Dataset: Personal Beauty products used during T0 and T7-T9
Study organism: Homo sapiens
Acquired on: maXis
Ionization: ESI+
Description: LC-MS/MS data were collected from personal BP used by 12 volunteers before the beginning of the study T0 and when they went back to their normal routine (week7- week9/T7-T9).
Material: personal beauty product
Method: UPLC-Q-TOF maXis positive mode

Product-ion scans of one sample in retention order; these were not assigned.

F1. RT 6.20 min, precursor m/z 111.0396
strong (>30%): 87.0058 98.5121 99.0140 99.5301
medium (5-30%): 87.5441 88.6356 90.5266 100.1575 101.2447
weak (<5%): 87.5795

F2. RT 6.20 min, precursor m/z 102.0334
strong (>30%): 79.0159 88.0218 97.0283
medium (5-30%): 84.9465 98.0262 100.0302

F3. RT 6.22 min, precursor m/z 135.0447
strong (>30%): 135.0441
medium (5-30%): 98.9777 107.0075 107.0506 116.9965 125.0612
weak (<5%): 105.0220

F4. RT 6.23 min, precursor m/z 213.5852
strong (>30%): 135.0420 161.0929 178.0416 184.0627 188.9959 202.0766 211.0790
medium (5-30%): 182.9747 192.0197 192.1161 193.0735 202.1836 207.0262

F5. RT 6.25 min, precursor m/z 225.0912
strong (>30%): 127.1105 135.0442 161.0977 202.0752 211.0788 214.0840
medium (5-30%): 126.9850 136.0506 146.0383 182.9721 193.0681 206.0007 213.0638 214.1372

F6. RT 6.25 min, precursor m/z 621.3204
strong (>30%): 135.0451 161.0918 311.1632 333.1448
medium (5-30%): 86.0145 132.9886 244.0857 245.1366 307.0901 312.1633 314.0957 466.2378 588.5527 605.8277

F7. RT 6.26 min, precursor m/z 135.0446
strong (>30%): 135.0449
medium (5-30%): 85.9095

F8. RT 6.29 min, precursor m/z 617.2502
strong (>30%): 307.0952 333.1459
medium (5-30%): 116.9965 257.0495 306.3819 308.0977 321.0249 331.1697 337.1020 351.1501 379.0645 435.1300 491.1716 607.7473

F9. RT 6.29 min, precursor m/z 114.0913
strong (>30%): 114.0920
medium (5-30%): 113.0903 114.0585 114.2815

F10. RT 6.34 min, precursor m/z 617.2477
strong (>30%): 307.0938 308.0988 333.1460 334.1508
medium (5-30%): 102.0665 166.1203 247.9299 309.1109 309.2066 337.0918 341.9497 365.1634 431.9382 459.2368

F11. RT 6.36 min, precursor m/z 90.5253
strong (>30%): 79.0186 88.0235 90.5266
medium (5-30%): 88.3887

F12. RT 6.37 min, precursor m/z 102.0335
strong (>30%): 79.0161 84.9581 88.0219 95.0300 97.0278 98.0301 100.0341
medium (5-30%): 80.0145
